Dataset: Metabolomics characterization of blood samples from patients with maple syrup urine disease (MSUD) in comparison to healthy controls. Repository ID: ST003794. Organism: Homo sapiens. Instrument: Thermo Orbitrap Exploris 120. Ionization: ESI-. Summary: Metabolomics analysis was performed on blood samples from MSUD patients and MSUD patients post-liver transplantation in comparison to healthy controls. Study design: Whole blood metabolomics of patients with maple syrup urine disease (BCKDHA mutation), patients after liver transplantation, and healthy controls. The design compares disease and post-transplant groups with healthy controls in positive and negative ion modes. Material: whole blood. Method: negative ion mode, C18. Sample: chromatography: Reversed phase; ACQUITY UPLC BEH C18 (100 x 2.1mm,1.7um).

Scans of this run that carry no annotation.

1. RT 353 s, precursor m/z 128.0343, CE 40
strong (>30%): 128.0341
medium (5-30%): 117.8611 109.0429 88.0396 66.0182 61.9869

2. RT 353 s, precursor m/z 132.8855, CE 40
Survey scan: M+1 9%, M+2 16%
strong (>30%): 132.8854
weak (<5%): 115.9209 92.0240

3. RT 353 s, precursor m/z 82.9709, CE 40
strong (>30%): 66.0858 62.0333 60.8912 52.0193

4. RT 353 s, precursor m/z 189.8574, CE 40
strong (>30%): 143.8643
medium (5-30%): 189.8578 161.8752 145.8611 61.9873
weak (<5%): 154.9160 144.8647 102.9480

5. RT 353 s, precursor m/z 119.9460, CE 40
strong (>30%): 61.9873
medium (5-30%): 92.9588
weak (<5%): 119.9458

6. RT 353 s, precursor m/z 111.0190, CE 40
strong (>30%): 111.0187 68.9944

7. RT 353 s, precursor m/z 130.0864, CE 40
strong (>30%): 130.0862
medium (5-30%): 102.9871 71.0015 61.9872

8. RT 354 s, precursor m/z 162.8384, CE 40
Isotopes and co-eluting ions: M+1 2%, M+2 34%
strong (>30%): 162.8385
weak (<5%): 162.8895

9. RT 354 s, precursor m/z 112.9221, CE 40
strong (>30%): 112.9221
medium (5-30%): 102.9882 68.9943 55.0096

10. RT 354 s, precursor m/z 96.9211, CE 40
strong (>30%): 96.9210 78.9580
weak (<5%): 93.4580

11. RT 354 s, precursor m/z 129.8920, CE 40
strong (>30%): 129.8919
medium (5-30%): 61.9873
weak (<5%): 102.9877

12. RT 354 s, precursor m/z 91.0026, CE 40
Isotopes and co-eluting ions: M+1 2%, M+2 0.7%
strong (>30%): 61.7055

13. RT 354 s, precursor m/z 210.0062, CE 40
strong (>30%): 61.9873

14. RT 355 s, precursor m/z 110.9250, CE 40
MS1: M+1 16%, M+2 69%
strong (>30%): 110.9248
medium (5-30%): 68.9943

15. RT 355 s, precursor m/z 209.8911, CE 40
strong (>30%): 61.9873

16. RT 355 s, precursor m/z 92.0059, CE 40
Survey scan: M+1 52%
strong (>30%): 80.1468 53.0466

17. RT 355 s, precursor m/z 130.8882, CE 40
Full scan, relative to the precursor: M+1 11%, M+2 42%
strong (>30%): 130.8883
weak (<5%): 85.0651 83.9071

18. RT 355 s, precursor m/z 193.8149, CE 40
strong (>30%): 160.8414
medium (5-30%): 158.8458
weak (<5%): 193.8153 61.9873

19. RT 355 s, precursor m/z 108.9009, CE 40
strong (>30%): 108.9017 70.6651 63.8094 63.1063

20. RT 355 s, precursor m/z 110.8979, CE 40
strong (>30%): 110.8979 68.9951 68.9100

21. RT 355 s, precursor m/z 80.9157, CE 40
strong (>30%): 80.9157
weak (<5%): 52.9425

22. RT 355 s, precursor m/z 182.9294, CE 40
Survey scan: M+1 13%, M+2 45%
strong (>30%): 182.9294 61.9873

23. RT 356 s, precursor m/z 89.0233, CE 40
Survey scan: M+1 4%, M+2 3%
strong (>30%): 89.0233
weak (<5%): 87.0073 80.0673 71.0132

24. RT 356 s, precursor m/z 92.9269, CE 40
strong (>30%): 92.9269

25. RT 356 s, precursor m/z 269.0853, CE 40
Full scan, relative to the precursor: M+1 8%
strong (>30%): 269.0849 155.9102
medium (5-30%): 205.1219 156.9104 155.9880 94.9236 92.9267 61.9873
weak (<5%): 206.1262 198.0001 164.8363 155.9540 155.8811 152.8809 138.9211 93.0343 79.9557 62.9631

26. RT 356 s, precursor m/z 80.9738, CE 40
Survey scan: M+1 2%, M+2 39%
strong (>30%): 80.9157

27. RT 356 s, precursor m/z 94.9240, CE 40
strong (>30%): 94.9239
medium (5-30%): 78.9580
weak (<5%): 79.9570

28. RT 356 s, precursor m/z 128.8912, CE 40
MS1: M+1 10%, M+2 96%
strong (>30%): 128.8913
weak (<5%): 61.9875

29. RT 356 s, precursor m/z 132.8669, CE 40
strong (>30%): 132.8660
medium (5-30%): 115.9191 92.0243

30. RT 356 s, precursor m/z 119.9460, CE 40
strong (>30%): 61.9873
medium (5-30%): 92.9584
weak (<5%): 119.9459

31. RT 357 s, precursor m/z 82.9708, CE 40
strong (>30%): 80.0128 79.9990 68.9958 57.8975 51.0792

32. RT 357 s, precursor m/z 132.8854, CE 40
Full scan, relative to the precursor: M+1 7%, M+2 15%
strong (>30%): 132.8853
weak (<5%): 115.9199 92.0249

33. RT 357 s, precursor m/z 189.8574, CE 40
strong (>30%): 143.8642
medium (5-30%): 189.8573 161.8753 145.8619 61.9873
weak (<5%): 102.9471

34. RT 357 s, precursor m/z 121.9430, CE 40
strong (>30%): 61.9872
medium (5-30%): 94.9566 80.1463
weak (<5%): 79.8895

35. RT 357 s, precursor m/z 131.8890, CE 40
strong (>30%): 131.8888
medium (5-30%): 115.9195
weak (<5%): 58.7541

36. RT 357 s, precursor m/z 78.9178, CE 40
strong (>30%): 78.9178
medium (5-30%): 78.9579
weak (<5%): 78.8971

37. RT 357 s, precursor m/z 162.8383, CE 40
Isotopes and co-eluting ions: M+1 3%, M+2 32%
strong (>30%): 162.8384
weak (<5%): 162.9025 162.7884

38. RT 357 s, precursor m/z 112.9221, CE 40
strong (>30%): 112.9223
medium (5-30%): 68.9948 66.3950 58.0004

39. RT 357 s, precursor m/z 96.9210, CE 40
strong (>30%): 96.9208 78.9579
medium (5-30%): 79.9566

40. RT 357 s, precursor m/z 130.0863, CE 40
strong (>30%): 130.0861
medium (5-30%): 102.9871 96.0457 85.0648 61.9872

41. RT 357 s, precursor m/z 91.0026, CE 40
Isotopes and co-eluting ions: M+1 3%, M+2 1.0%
strong (>30%): 82.6612 61.2015

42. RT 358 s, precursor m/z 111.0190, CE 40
strong (>30%): 111.0190 68.9949

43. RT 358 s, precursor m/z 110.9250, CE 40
strong (>30%): 110.9251
medium (5-30%): 68.9952

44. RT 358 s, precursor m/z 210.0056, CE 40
strong (>30%): 61.9873

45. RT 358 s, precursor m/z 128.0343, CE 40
strong (>30%): 128.0344 61.9870

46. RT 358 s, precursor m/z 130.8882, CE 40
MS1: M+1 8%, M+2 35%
strong (>30%): 130.8883
weak (<5%): 115.9197 97.0433 71.0829 69.0321

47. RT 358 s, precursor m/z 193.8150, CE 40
strong (>30%): 160.8413
medium (5-30%): 158.8459
weak (<5%): 193.8149 61.9873

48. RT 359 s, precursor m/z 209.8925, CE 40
strong (>30%): 61.9873

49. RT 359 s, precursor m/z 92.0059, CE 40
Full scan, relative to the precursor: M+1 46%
strong (>30%): 80.3624 60.2427

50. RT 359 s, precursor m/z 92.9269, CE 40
strong (>30%): 92.9270
weak (<5%): 66.0242

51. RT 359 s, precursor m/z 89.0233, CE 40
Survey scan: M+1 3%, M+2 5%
strong (>30%): 89.0233
weak (<5%): 87.0074 76.6328 71.0130

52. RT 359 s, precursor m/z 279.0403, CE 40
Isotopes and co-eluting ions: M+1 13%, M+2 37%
strong (>30%): 221.0814 165.9389 137.9437 131.0236
medium (5-30%): 279.0398 222.0825 177.0915 166.9379 149.0965 134.0366 133.0198 128.8904 121.9482 121.0279 74.9607 71.0491 69.0333 61.9873

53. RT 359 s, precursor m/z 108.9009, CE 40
strong (>30%): 108.9007 80.0755 53.1332

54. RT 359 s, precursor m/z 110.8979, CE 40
strong (>30%): 110.8979 68.9943

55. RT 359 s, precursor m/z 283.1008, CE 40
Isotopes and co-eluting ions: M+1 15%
strong (>30%): 283.1010
medium (5-30%): 219.1393 167.9366 155.9879 130.8885 94.9241 92.9272
weak (<5%): 226.8104 220.1430 170.0041 169.9340 150.8858 139.9421 128.8911 120.0209 93.0337 79.9559 61.9875

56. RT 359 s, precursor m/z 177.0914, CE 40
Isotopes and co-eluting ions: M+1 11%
strong (>30%): 141.8674 119.9457 92.9266 61.9872
medium (5-30%): 159.8769 149.0198 147.0786 121.0288 74.0141 71.0487 69.0333

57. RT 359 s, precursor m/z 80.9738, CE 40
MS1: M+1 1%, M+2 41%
strong (>30%): 80.9157

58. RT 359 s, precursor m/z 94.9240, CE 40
strong (>30%): 94.9240
medium (5-30%): 78.9580
weak (<5%): 79.9564

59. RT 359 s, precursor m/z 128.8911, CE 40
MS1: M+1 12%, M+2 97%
strong (>30%): 128.8913
weak (<5%): 110.0064 61.9870

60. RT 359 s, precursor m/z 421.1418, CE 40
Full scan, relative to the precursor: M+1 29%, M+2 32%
strong (>30%): 303.1022 130.8883 128.8910
medium (5-30%): 80.9649

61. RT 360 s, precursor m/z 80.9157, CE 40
strong (>30%): 80.9157
weak (<5%): 59.0526

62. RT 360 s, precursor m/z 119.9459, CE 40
strong (>30%): 61.9873
weak (<5%): 119.9464 92.9590

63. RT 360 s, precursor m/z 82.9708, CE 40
strong (>30%): 80.0822 74.9557 64.0182 60.9155 58.9018 56.9949 55.9959
